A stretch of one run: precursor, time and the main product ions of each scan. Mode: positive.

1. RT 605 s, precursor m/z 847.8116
mz: [547.470, 548.474, 549.486, 550.489, 573.487, 574.490, 575.501, 576.504, 601.518, 602.521, 603.535, 604.537, 812.719, 830.729]
y: [71.2, 98.3, 59.6, 84.4, 35.5, 64.2, 66.0, 100.0, 31.4, 65.0, 7.2, 17.9, 5.4, 31.6]

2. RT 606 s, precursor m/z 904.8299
mz: [102.129, 904.825]
y: [43.0, 100.0]

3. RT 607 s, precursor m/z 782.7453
mz: [481.423, 495.439, 509.456, 523.470, 537.485, 551.502, 565.519]
y: [6.3, 14.9, 100.0, 63.5, 78.8, 7.1, 15.9]

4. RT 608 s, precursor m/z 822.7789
mz: [521.451, 522.459, 523.467, 524.474, 525.478, 547.471, 548.475, 549.480, 550.488, 551.496, 575.501, 576.505, 577.510, 605.539]
y: [14.5, 24.7, 62.6, 54.1, 54.2, 19.3, 59.2, 100.0, 16.9, 21.5, 11.3, 43.4, 73.1, 12.9]

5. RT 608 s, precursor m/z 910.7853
mz: [587.494, 589.518, 597.478, 599.497, 601.511, 611.495, 613.519, 615.532, 625.509, 627.527, 651.534, 892.865, 893.754, 910.779]
y: [4.7, 2.5, 4.6, 5.2, 3.5, 3.8, 18.8, 7.6, 3.2, 1.7, 2.4, 2.1, 14.3, 100.0]

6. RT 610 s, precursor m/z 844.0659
mz: [544.551, 547.469]
y: [100.0, 17.7]

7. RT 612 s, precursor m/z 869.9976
mz: [88.114, 599.494, 601.512, 796.734]
y: [100.0, 65.2, 98.0, 37.6]

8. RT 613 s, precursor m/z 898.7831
mz: [261.221, 263.236, 337.273, 339.288, 575.501, 599.498, 601.513, 603.527, 863.745, 881.752, 898.779]
y: [4.0, 7.3, 4.5, 5.8, 4.5, 81.2, 100.0, 31.1, 10.7, 73.8, 72.4]

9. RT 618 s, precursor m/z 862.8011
mz: [562.492, 563.501, 564.505, 565.513, 575.501, 576.504, 577.516, 588.503, 589.517, 591.537, 602.523, 603.531, 605.536, 845.755]
y: [23.1, 100.0, 24.2, 37.0, 25.6, 17.8, 24.9, 14.6, 49.9, 16.4, 18.4, 52.0, 8.2, 15.2]

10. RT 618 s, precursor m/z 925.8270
mz: [575.502, 576.508, 577.520, 578.521, 602.521, 603.533, 604.537, 625.518, 626.523, 627.533, 628.536, 651.532, 652.537, 908.777]
y: [22.6, 35.6, 24.5, 37.1, 23.4, 30.1, 53.9, 38.0, 74.8, 22.5, 42.6, 30.2, 67.2, 100.0]

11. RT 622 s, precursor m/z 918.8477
mz: [88.114, 612.888, 613.888, 614.892, 918.843]
y: [21.3, 1.2, 19.1, 5.4, 100.0]

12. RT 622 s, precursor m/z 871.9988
mz: [135.119, 574.487, 575.504, 575.524, 576.523, 598.481, 599.494, 599.536, 600.495, 601.515, 854.858]
y: [6.5, 95.6, 6.8, 6.8, 74.3, 29.8, 48.2, 20.7, 100.0, 20.7, 32.9]

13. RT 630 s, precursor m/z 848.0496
mz: [547.458, 547.490, 548.459, 548.482, 549.491, 550.484, 550.492, 573.487, 574.485, 575.500, 576.504, 577.527, 602.520]
y: [13.4, 40.3, 26.9, 20.2, 53.8, 49.1, 13.5, 20.6, 99.8, 27.6, 100.0, 6.9, 24.2]

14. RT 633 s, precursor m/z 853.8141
mz: [549.487, 550.486, 551.494, 552.505, 553.506, 554.511, 577.519, 578.518, 579.525, 580.525, 607.557, 608.560]
y: [5.1, 6.5, 21.7, 33.7, 56.4, 36.4, 14.6, 60.4, 100.0, 91.3, 8.1, 8.3]

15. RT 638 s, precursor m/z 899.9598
mz: [577.519, 578.521, 599.499, 600.504, 601.514, 602.521, 603.531, 604.534, 626.520, 882.761]
y: [5.5, 7.3, 35.7, 76.9, 53.9, 100.0, 10.6, 13.0, 5.1, 55.2]

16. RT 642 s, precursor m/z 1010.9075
mz: [88.116, 100.113, 604.540, 606.542, 642.519, 656.566, 668.513, 756.715, 782.724, 855.732, 909.769, 909.795, 993.870, 1010.903]
y: [2.2, 3.6, 3.0, 6.0, 1.8, 1.9, 1.3, 2.7, 2.0, 1.4, 2.2, 2.5, 1.5, 100.0]

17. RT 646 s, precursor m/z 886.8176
mz: [563.536, 587.537, 589.553, 599.503, 601.519, 603.538, 613.547, 869.793, 886.809]
y: [3.5, 42.8, 75.4, 5.9, 15.9, 3.1, 4.1, 23.1, 100.0]

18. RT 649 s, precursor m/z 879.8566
mz: [577.516, 578.520, 579.532, 580.535, 605.547, 606.551]
y: [59.9, 97.6, 49.3, 82.5, 55.0, 100.0]

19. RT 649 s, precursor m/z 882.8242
mz: [552.499, 553.511, 577.522, 578.522, 579.522, 580.528, 581.534, 582.541, 583.547, 606.549, 607.554, 608.559, 609.563, 882.823]
y: [1.1, 1.1, 1.1, 3.7, 9.7, 16.1, 13.8, 8.7, 4.5, 3.3, 8.3, 12.8, 9.3, 100.0]

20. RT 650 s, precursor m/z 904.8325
mz: [575.501, 577.516, 603.529, 605.545, 607.560, 631.562, 887.802, 904.825]
y: [14.1, 11.8, 84.9, 100.0, 32.6, 23.0, 8.4, 63.2]

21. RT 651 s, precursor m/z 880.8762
mz: [551.500, 577.518, 578.520, 579.527, 580.536, 581.540, 605.548, 606.551, 607.557]
y: [5.9, 18.2, 60.8, 100.0, 50.1, 49.6, 14.2, 60.2, 84.7]

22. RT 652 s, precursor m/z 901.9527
mz: [600.505, 601.517, 602.521, 603.533, 604.537, 884.776]
y: [5.1, 47.3, 100.0, 27.7, 51.9, 18.7]

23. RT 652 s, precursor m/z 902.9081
mz: [601.518, 602.520, 603.534, 605.548, 885.787]
y: [15.8, 4.1, 100.0, 15.1, 6.0]

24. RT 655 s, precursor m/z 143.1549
mz: [59.064, 83.051, 84.083, 101.110, 102.095, 143.156]
y: [11.4, 0.7, 6.3, 14.2, 1.2, 100.0]

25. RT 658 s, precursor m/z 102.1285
mz: [58.068, 60.048, 60.085, 74.098, 102.130]
y: [6.0, 25.1, 33.6, 3.9, 100.0]

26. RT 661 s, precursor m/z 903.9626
mz: [601.517, 602.520, 603.534, 604.537, 605.546, 606.551, 886.794]
y: [5.6, 13.0, 54.0, 100.0, 5.8, 11.3, 6.6]

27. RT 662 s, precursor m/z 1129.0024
mz: [547.474, 549.486, 573.485, 575.500, 577.516, 601.518, 603.537, 829.720, 831.750, 855.739, 857.755, 883.778, 1111.991, 1129.005]
y: [5.1, 10.4, 8.4, 26.9, 15.4, 16.8, 7.4, 14.3, 3.1, 19.3, 10.0, 3.8, 3.3, 100.0]

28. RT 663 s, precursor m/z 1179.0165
mz: [261.222, 577.505, 597.486, 599.500, 601.516, 603.535, 861.730, 879.739, 881.756, 883.770, 905.757, 1161.989, 1179.017]
y: [1.9, 2.3, 6.8, 14.4, 12.4, 7.5, 2.4, 45.7, 32.7, 3.3, 2.4, 2.7, 100.0]

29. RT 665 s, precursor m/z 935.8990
mz: [577.512, 578.518, 604.537, 605.543, 606.548, 607.560, 633.576, 634.582, 635.587, 636.594, 637.602, 638.602, 661.605, 662.612]
y: [22.5, 20.6, 22.4, 59.5, 70.0, 12.0, 44.6, 83.4, 76.1, 100.0, 23.7, 17.8, 22.7, 27.8]

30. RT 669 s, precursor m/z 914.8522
mz: [573.485, 575.497, 577.523, 593.583, 601.518, 603.531, 629.545, 631.565, 657.579, 914.843]
y: [7.0, 11.2, 3.2, 3.0, 67.7, 8.1, 32.5, 12.3, 9.2, 100.0]

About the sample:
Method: QTOF positive mode
Run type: pooled QC
Project: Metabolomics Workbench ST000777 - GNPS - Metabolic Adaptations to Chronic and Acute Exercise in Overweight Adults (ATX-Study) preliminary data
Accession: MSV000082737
